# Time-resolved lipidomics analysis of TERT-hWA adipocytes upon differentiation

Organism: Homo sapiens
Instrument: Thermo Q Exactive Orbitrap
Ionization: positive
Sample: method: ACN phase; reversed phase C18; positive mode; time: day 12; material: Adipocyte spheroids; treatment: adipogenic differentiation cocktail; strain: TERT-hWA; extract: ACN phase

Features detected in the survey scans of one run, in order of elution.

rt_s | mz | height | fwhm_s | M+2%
14 | 844.7947 | 1.2e4 | 16 | -
17 | 373.8996 | 1.2e4 | 24 | -
19 | 451.3253 | 1.1e4 | 22 | -
22 | 634.8163 | 1.3e4 | 30 | -
22 | 702.7976 | 1.2e4 | 19 | -
22 | 293.2107 | 1.1e4 | 24 | -
22 | 307.3039 | 1.1e4 | 27 | -
22 | 271.1699 | 1.1e4 | 33 | -
25 | 321.8849 | 1.2e4 | 27 | -
25 | 270.2067 | 1.1e4 | 24 | -
25 | 270.1704 | 1.1e4 | 19 | -
28 | 290.1601 | 1.3e4 | 22 | -
30 | 302.8914 | 1.2e4 | 19 | -
33 | 329.3248 | 1.1e4 | 24 | -
33 | 306.2284 | 1.1e4 | 24 | -
33 | 303.2317 | 1.1e4 | 19 | -
39 | 688.5218 | 1.1e4 | 14 | -
49 | 453.3439 | 1.8e5 | 16 | -
49 | 271.1156 | 1.6e5 | 16 | -
49 | 256.1315 | 1.1e5 | 11 | -
49 | 278.2327 | 9.5e4 | 13 | -
49 | 314.1814 | 9.5e4 | 13 | -
49 | 355.2815 | 8.2e4 | 16 | -
52 | 295.1525 | 1.8e5 | 19 | -
52 | 342.2126 | 1.7e5 | 8 | -
52 | 297.1676 | 1.4e5 | 14 | -
52 | 258.1105 | 1.4e5 | 13 | -
52 | 289.1414 | 1.4e5 | 8 | -
52 | 275.1263 | 1.3e5 | 16 | -
52 | 293.1362 | 1.1e5 | 11 | -
52 | 313.1624 | 9.9e4 | 11 | -
52 | 299.1257 | 8.4e4 | 11 | -
52 | 311.1469 | 8.4e4 | 24 | -
52 | 300.1822 | 7.3e4 | 16 | -
52 | 425.2151 | 7.1e4 | 32 | -
52 | 313.2352 | 6.9e4 | 27 | -
54 | 281.1728 | 1.6e5 | 24 | -
54 | 296.2435 | 1.3e5 | 14 | -
54 | 293.1961 | 1.3e5 | 8 | -
54 | 294.1550 | 1.3e5 | 14 | -
54 | 284.9615 | 1.3e5 | 16 | -
54 | 286.9585 | 1.2e5 | 16 | -
54 | 365.3012 | 1.0e5 | 16 | -
54 | 292.2121 | 9.6e4 | 19 | -
54 | 327.1782 | 8.8e4 | 11 | -
54 | 311.2559 | 7.9e4 | 24 | -
54 | 323.1824 | 7.2e4 | 11 | -
54 | 261.1461 | 6.9e4 | 14 | -
54 | 286.2015 | 6.5e4 | 32 | -
54 | 258.1703 | 4.4e4 | 16 | -
57 | 337.1987 | 1.2e5 | 11 | -
57 | 263.1621 | 1.1e5 | 11 | -
57 | 351.2147 | 1.1e5 | 14 | -
57 | 309.1466 | 9.7e4 | 14 | -
57 | 335.1834 | 8.9e4 | 14 | -
57 | 319.1881 | 7.4e4 | 27 | -
60 | 298.2378 | 1.2e5 | 19 | -
60 | 275.1622 | 1.1e5 | 13 | -
60 | 270.2065 | 1.0e5 | 13 | -
60 | 307.1884 | 9.5e4 | 13 | -
60 | 335.2200 | 9.2e4 | 19 | -
60 | 321.2045 | 8.2e4 | 16 | -
60 | 305.1722 | 6.5e4 | 19 | -
60 | 343.1883 | 5.6e4 | 11 | -
60 | 256.1909 | 5.4e4 | 22 | -
60 | 320.1892 | 3.3e4 | 16 | -
63 | 277.1423 | 1.4e5 | 19 | -
63 | 258.2067 | 1.3e5 | 22 | -
63 | 272.2222 | 1.2e5 | 30 | -
63 | 309.2041 | 1.1e5 | 19 | -
63 | 363.2509 | 1.1e5 | 13 | -
63 | 345.2036 | 7.9e4 | 13 | -
63 | 265.1788 | 7.4e4 | 24 | -
63 | 289.1782 | 7.3e4 | 16 | -
63 | 327.1929 | 6.0e4 | 13 | -
63 | 284.2222 | 5.8e4 | 27 | -
63 | 326.2326 | 4.9e4 | 22 | -
65 | 294.2279 | 1.7e5 | 13 | -
65 | 286.2379 | 1.1e5 | 35 | -
65 | 322.2589 | 1.0e5 | 22 | -
65 | 255.1957 | 1.0e5 | 22 | -
65 | 316.2485 | 8.0e4 | 29 | -
65 | 377.2092 | 7.8e4 | 13 | -
65 | 281.2111 | 7.1e4 | 21 | -
65 | 302.2328 | 6.2e4 | 29 | -
65 | 334.2367 | 6.1e4 | 16 | -
65 | 359.2190 | 6.0e4 | 19 | -
65 | 319.2258 | 5.9e4 | 32 | -
65 | 330.2276 | 4.7e4 | 22 | -
65 | 336.2530 | 4.2e4 | 46 | -
68 | 311.1849 | 1.5e5 | 13 | -
68 | 294.2641 | 1.4e5 | 11 | -
68 | 303.2319 | 8.6e4 | 21 | -
68 | 320.2070 | 6.9e4 | 11 | -
68 | 283.1902 | 6.0e4 | 32 | -
68 | 285.2056 | 5.5e4 | 19 | -
68 | 354.2639 | 4.7e4 | 38 | -
68 | 382.2958 | 4.6e4 | 32 | -
68 | 298.2014 | 3.8e4 | 19 | -
68 | 770.5351 | 3.8e4 | 13 | -
70 | 322.2227 | 8.1e4 | 16 | -
70 | 282.8350 | 7.7e4 | 54 | -
70 | 398.7523 | 7.1e4 | 24 | -
70 | 458.7086 | 5.3e4 | 21 | -
70 | 408.7812 | 4.4e4 | 40 | -
70 | 277.2163 | 3.3e4 | 83 | -
73 | 279.1954 | 1.6e5 | 19 | -
73 | 314.2326 | 1.2e5 | 24 | -
73 | 338.2689 | 1.1e5 | 21 | -
73 | 340.2487 | 1.0e5 | 19 | -
73 | 342.2639 | 9.3e4 | 24 | -
73 | 338.7965 | 9.2e4 | 32 | -
73 | 334.2953 | 8.9e4 | 16 | -
73 | 342.2276 | 8.5e4 | 13 | -
73 | 303.1953 | 6.9e4 | 16 | -
73 | 456.7116 | 6.7e4 | 24 | -
73 | 396.7553 | 5.7e4 | 19 | -
73 | 376.2695 | 4.9e4 | 19 | -
73 | 364.2333 | 4.9e4 | 13 | -
73 | 454.7141 | 4.6e4 | 16 | -
73 | 514.6704 | 4.3e4 | 19 | -
73 | 440.2649 | 4.3e4 | 13 | -
73 | 308.2220 | 4.2e4 | 43 | -
73 | 275.2006 | 3.3e4 | 38 | -
73 | 358.2604 | 3.0e4 | 19 | -
76 | 450.2021 | 1.7e5 | 8 | -
76 | 352.3060 | 1.1e5 | 13 | -
76 | 340.7935 | 8.5e4 | 35 | -
76 | 270.2430 | 7.3e4 | 22 | -
76 | 329.2088 | 7.2e4 | 29 | -
76 | 475.2924 | 7.2e4 | 13 | -
76 | 283.2266 | 5.8e4 | 48 | -
76 | 295.2268 | 5.7e4 | 91 | -
76 | 257.2114 | 5.1e4 | 24 | -
76 | 254.2481 | 5.0e4 | 27 | -
76 | 344.2799 | 4.9e4 | 70 | -
76 | 292.2255 | 4.9e4 | 16 | -
76 | 406.7841 | 4.5e4 | 43 | -
76 | 263.2008 | 4.2e4 | 22 | -
76 | 260.1860 | 4.0e4 | 32 | -
76 | 261.1853 | 3.2e4 | 16 | -
76 | 374.2903 | 2.8e4 | 48 | -
79 | 285.1851 | 1.3e5 | 19 | -
79 | 280.8380 | 1.3e5 | 59 | -
79 | 365.2781 | 1.0e5 | 11 | -
79 | 330.2641 | 7.6e4 | 48 | -
79 | 328.2483 | 7.0e4 | 40 | -
79 | 330.2429 | 6.3e4 | 13 | -
79 | 332.2434 | 4.6e4 | 32 | -
79 | 317.3166 | 4.6e4 | 24 | -
79 | 538.8001 | 3.3e4 | 19 | -
79 | 388.3061 | 2.1e4 | 24 | -
81 | 359.2405 | 1.7e5 | 8 | -
81 | 325.1999 | 1.3e5 | 16 | -
81 | 565.3542 | 9.8e4 | 11 | -
81 | 344.1049 | 9.7e4 | 13 | -
81 | 370.2590 | 9.3e4 | 19 | -
81 | 306.2641 | 8.4e4 | 16 | -
81 | 350.2692 | 8.3e4 | 35 | -
81 | 305.2108 | 6.8e4 | 32 | -
81 | 346.2956 | 4.9e4 | 27 | -
81 | 328.2849 | 4.9e4 | 51 | -
81 | 370.2956 | 4.1e4 | 48 | -
81 | 346.2591 | 4.1e4 | 65 | -
81 | 350.2181 | 2.5e4 | 16 | -
81 | 424.7665 | 2.4e4 | 16 | -
84 | 352.2849 | 1.2e5 | 22 | -
84 | 323.2208 | 9.6e4 | 13 | -
84 | 343.1320 | 9.2e4 | 13 | -
84 | 356.2434 | 8.7e4 | 29 | -
84 | 376.3061 | 8.5e4 | 11 | -
84 | 368.2800 | 8.0e4 | 19 | -
84 | 307.2264 | 5.2e4 | 35 | -
84 | 358.2954 | 5.2e4 | 89 | -
84 | 350.8223 | 4.1e4 | 223 | -
84 | 317.2106 | 2.9e4 | 35 | -
87 | 337.2355 | 1.0e5 | 19 | -
87 | 293.2101 | 9.9e4 | 40 | -
87 | 316.2849 | 9.9e4 | 27 | -
87 | 521.3279 | 9.6e4 | 11 | -
87 | 280.2485 | 7.7e4 | 11 | -
87 | 253.1625 | 7.0e4 | 11 | -
87 | 332.2589 | 6.4e4 | 19 | -
87 | 309.1830 | 5.0e4 | 11 | -
87 | 345.2402 | 4.6e4 | 40 | -
87 | 404.3376 | 3.6e4 | 11 | -
87 | 374.2541 | 3.3e4 | 16 | -
87 | 398.2906 | 3.2e4 | 19 | -
87 | 394.2589 | 2.1e4 | 13 | -
89 | 287.2008 | 1.0e5 | 32 | -
89 | 366.3007 | 6.0e4 | 24 | -
89 | 310.2379 | 6.0e4 | 16 | -
89 | 466.2935 | 5.7e4 | 13 | -
89 | 266.2118 | 4.3e4 | 16 | -
89 | 422.7696 | 3.0e4 | 118 | -
89 | 309.2421 | 2.8e4 | 16 | -
92 | 277.1802 | 1.3e5 | 11 | -
92 | 384.2752 | 1.2e5 | 19 | -
92 | 271.1155 | 8.8e4 | 11 | -
92 | 291.1954 | 5.8e4 | 11 | -
92 | 364.8106 | 5.5e4 | 228 | -
92 | 364.2846 | 5.1e4 | 19 | -
92 | 336.8518 | 2.5e4 | 43 | -
95 | 307.1885 | 1.4e5 | 16 | -
95 | 339.2170 | 1.2e5 | 11 | -
95 | 382.2592 | 9.9e4 | 11 | -
95 | 271.1906 | 5.7e4 | 13 | -
95 | 337.2011 | 4.3e4 | 11 | -
95 | 321.2049 | 3.4e4 | 30 | -
95 | 386.2907 | 2.9e4 | 32 | -
95 | 420.8119 | 2.8e4 | 96 | -
95 | 390.3218 | 2.6e4 | 13 | -
95 | 280.8907 | 2.0e4 | 16 | -
97 | 265.2166 | 1.4e5 | 13 | -
97 | 294.2429 | 1.3e5 | 13 | -
97 | 310.2743 | 8.0e4 | 8 | -
97 | 378.3217 | 7.5e4 | 16 | -
97 | 400.3067 | 2.6e4 | 22 | -
97 | 255.1784 | 2.5e4 | 13 | -
100 | 369.3476 | 1.7e5 | 8 | -
100 | 251.2008 | 1.0e5 | 13 | -
100 | 415.1065 | 9.6e4 | 13 | -
100 | 380.2234 | 6.6e4 | 11 | -
100 | 305.2464 | 6.4e4 | 75 | -
100 | 499.0794 | 5.3e4 | 11 | -
100 | 261.2218 | 4.3e4 | 24 | -
100 | 271.2058 | 4.2e4 | 46 | -
100 | 536.1662 | 3.7e4 | 94 | -
100 | 277.1627 | 3.6e4 | 11 | -
100 | 285.0638 | 3.4e4 | 156 | -
100 | 299.2009 | 3.0e4 | 16 | -
103 | 372.2171 | 1.3e5 | 11 | -
103 | 356.2800 | 1.2e5 | 19 | -
103 | 343.2593 | 1.2e5 | 11 | -
103 | 425.1352 | 1.2e5 | 13 | -
103 | 288.2536 | 1.1e5 | 11 | -
103 | 372.2749 | 9.5e4 | 11 | -
103 | 477.0968 | 9.2e4 | 13 | -
103 | 348.8255 | 6.4e4 | 239 | -
103 | 403.2992 | 6.1e4 | 11 | -
103 | 412.3065 | 5.7e4 | 16 | -
103 | 493.1228 | 5.5e4 | 11 | -
103 | 286.2744 | 4.3e4 | 91 | -
103 | 398.1743 | 4.1e4 | 11 | -
103 | 256.3001 | 4.0e4 | 11 | -
103 | 482.8561 | 3.6e4 | 209 | -
103 | 468.2605 | 2.8e4 | 19 | -
103 | 284.8499 | 2.6e4 | 35 | -
103 | 300.8224 | 2.6e4 | 94 | -
105 | 298.3472 | 1.3e5 | 13 | -
105 | 294.2644 | 1.2e5 | 11 | -
105 | 620.4378 | 9.5e4 | 11 | -
105 | 277.2377 | 8.3e4 | 13 | -
105 | 368.3165 | 8.1e4 | 22 | -
105 | 616.4636 | 5.9e4 | 16 | -
105 | 314.3055 | 5.7e4 | 11 | -
105 | 396.3117 | 2.3e4 | 19 | -
108 | 416.2682 | 1.7e5 | 8 | -
108 | 489.3580 | 1.6e5 | 11 | -
108 | 507.3699 | 1.1e5 | 11 | -
108 | 289.2164 | 9.8e4 | 48 | -
108 | 572.4376 | 7.2e4 | 11 | -
108 | 334.2743 | 5.0e4 | 38 | -
108 | 346.8804 | 4.5e4 | 207 | -
108 | 285.1309 | 3.9e4 | 11 | -
108 | 409.3723 | 3.3e4 | 30 | -
108 | 319.2846 | 3.2e4 | 24 | -
108 | 370.3319 | 3.2e4 | 80 | -
108 | 342.3735 | 3.1e4 | 19 | -
111 | 460.2945 | 1.7e5 | 11 | -
111 | 368.2927 | 1.7e5 | 8 | -
111 | 343.3322 | 1.4e5 | 11 | -
111 | 320.2575 | 1.2e5 | 22 | -
111 | 324.2534 | 1.2e5 | 11 | -
111 | 576.4113 | 1.1e5 | 11 | -
111 | 528.4116 | 1.1e5 | 11 | -
111 | 488.3258 | 1.0e5 | 11 | -
111 | 280.2637 | 6.6e4 | 22 | -
111 | 278.8936 | 6.6e4 | 134 | -
111 | 271.2270 | 3.4e4 | 99 | -
111 | 273.2213 | 3.2e4 | 48 | -
111 | 294.1704 | 2.7e4 | 40 | -
111 | 381.3410 | 2.7e4 | 35 | -
111 | 404.8393 | 2.7e4 | 35 | -
111 | 382.8375 | 2.7e4 | 94 | -
111 | 538.8005 | 2.4e4 | 11 | -
111 | 273.8614 | 2.2e4 | 27 | -
111 | 550.8443 | 2.2e4 | 35 | -
114 | 342.1679 | 1.4e5 | 11 | -
114 | 288.9222 | 1.3e5 | 303 | -
114 | 532.3850 | 1.3e5 | 11 | -
114 | 296.2588 | 1.1e5 | 22 | -
114 | 341.3165 | 9.9e4 | 13 | -
114 | 352.2483 | 9.5e4 | 11 | -
114 | 265.1439 | 9.2e4 | 11 | -
114 | 310.2015 | 7.5e4 | 11 | -
114 | 294.8660 | 6.7e4 | 201 | -
114 | 366.2641 | 5.7e4 | 19 | -
114 | 414.8684 | 4.7e4 | 212 | -
114 | 294.8786 | 3.3e4 | 132 | -
114 | 339.2528 | 3.0e4 | 48 | -
114 | 394.2959 | 2.8e4 | 35 | -
114 | 296.8630 | 2.4e4 | 80 | -
114 | 430.8541 | 2.1e4 | 35 | -
116 | 484.3852 | 1.1e5 | 11 | -
116 | 262.8882 | 9.4e4 | 215 | -
116 | 281.1730 | 8.2e4 | 11 | -
116 | 318.3006 | 7.6e4 | 11 | -
116 | 374.3270 | 5.5e4 | 35 | -
116 | 702.5008 | 5.3e4 | 13 | -
116 | 276.2173 | 4.4e4 | 11 | -
116 | 310.8511 | 3.5e4 | 140 | -
116 | 330.2277 | 2.6e4 | 32 | -
116 | 392.2652 | 2.4e4 | 56 | -
116 | 488.7989 | 1.9e4 | 32 | -
119 | 444.3325 | 1.2e5 | 8 | -
119 | 440.3591 | 1.0e5 | 13 | -
119 | 658.4744 | 8.1e4 | 11 | -
119 | 322.2735 | 3.7e4 | 30 | -
119 | 321.2613 | 2.9e4 | 14 | -
119 | 432.8387 | 2.1e4 | 22 | -
122 | 400.3064 | 1.1e5 | 13 | -
122 | 614.4483 | 1.1e5 | 11 | -
122 | 396.3326 | 9.3e4 | 13 | -
122 | 372.3112 | 5.8e4 | 27 | -
122 | 378.8386 | 3.9e4 | 191 | -
122 | 428.3382 | 3.7e4 | 13 | -
122 | 267.2320 | 3.1e4 | 102 | -
122 | 624.4431 | 2.3e4 | 19 | -
124 | 570.4223 | 1.7e5 | 11 | -
124 | 398.2907 | 1.4e5 | 16 | -
124 | 275.2373 | 1.4e5 | 8 | -
124 | 352.3061 | 1.4e5 | 16 | -
124 | 331.2262 | 9.2e4 | 13 | -
124 | 366.3217 | 4.9e4 | 19 | -
124 | 299.2008 | 3.9e4 | 21 | -
124 | 335.2789 | 3.3e4 | 46 | -
124 | 436.7975 | 2.7e4 | 80 | -
124 | 386.3269 | 2.7e4 | 30 | -
127 | 766.5320 | 7.8e4 | 11 | -
127 | 491.1128 | 5.5e4 | 16 | -
127 | 340.2848 | 4.9e4 | 72 | -
127 | 513.0951 | 4.7e4 | 13 | -
127 | 507.1384 | 4.7e4 | 13 | -
127 | 362.8661 | 4.6e4 | 188 | -
127 | 394.2591 | 4.1e4 | 54 | -
127 | 394.2391 | 4.0e4 | 13 | -
127 | 580.4168 | 3.8e4 | 27 | -
127 | 412.1893 | 2.7e4 | 11 | -
127 | 417.3150 | 2.7e4 | 11 | -
127 | 340.2122 | 2.7e4 | 40 | -
127 | 351.2509 | 2.5e4 | 54 | -
130 | 722.5057 | 1.6e5 | 13 | -
130 | 439.1508 | 8.7e4 | 19 | -
130 | 429.1221 | 5.6e4 | 13 | -
130 | 327.2508 | 3.3e4 | 11 | -
130 | 497.1094 | 3.1e4 | 11 | -
130 | 326.3055 | 2.4e4 | 13 | -
132 | 383.2219 | 1.3e5 | 8 | -
132 | 401.2327 | 1.3e5 | 8 | -
132 | 390.2855 | 1.2e5 | 13 | -
132 | 418.2591 | 1.1e5 | 8 | -
132 | 367.2096 | 7.7e4 | 21 | -
132 | 362.2540 | 7.6e4 | 16 | -
132 | 630.4798 | 4.0e4 | 11 | -
132 | 558.4032 | 3.7e4 | 27 | -
132 | 284.2221 | 2.7e4 | 37 | -
132 | 375.0668 | 2.4e4 | 72 | -
135 | 253.2163 | 6.7e4 | 19 | -
135 | 466.3747 | 5.5e4 | 13 | -
135 | 391.1077 | 4.0e4 | 16 | -
135 | 602.4297 | 2.8e4 | 21 | -
135 | 366.8071 | 2.3e4 | 24 | -
138 | 269.2091 | 1.8e5 | 13 | -
138 | 422.3482 | 1.3e5 | 13 | -
138 | 258.2795 | 1.3e5 | 16 | -
138 | 261.2427 | 1.2e5 | 19 | -
138 | 284.8701 | 1.2e5 | 260 | -
138 | 516.3069 | 1.1e5 | 16 | -
138 | 480.3536 | 8.2e4 | 271 | -
138 | 278.2693 | 7.0e4 | 21 | -
138 | 336.2904 | 6.3e4 | 35 | -
138 | 293.1735 | 3.5e4 | 75 | -
138 | 307.3039 | 2.9e4 | 16 | -
138 | 492.8661 | 2.4e4 | 35 | -
140 | 376.2850 | 1.5e5 | 19 | -
140 | 507.3696 | 1.2e5 | 16 | -
140 | 306.8519 | 1.1e5 | 276 | -
140 | 529.3829 | 1.1e5 | 11 | -
140 | 808.5424 | 9.0e4 | 11 | -
140 | 313.2158 | 7.2e4 | 13 | -
140 | 542.4271 | 4.9e4 | 11 | -
143 | 378.3217 | 1.4e5 | 11 | -
143 | 350.2904 | 7.7e4 | 16 | -
143 | 420.2600 | 6.3e4 | 13 | -
143 | 362.8534 | 5.4e4 | 233 | -
143 | 498.4008 | 5.2e4 | 13 | -
143 | 536.3906 | 4.1e4 | 51 | -
143 | 404.8203 | 3.2e4 | 126 | -
143 | 549.4171 | 3.0e4 | 11 | -
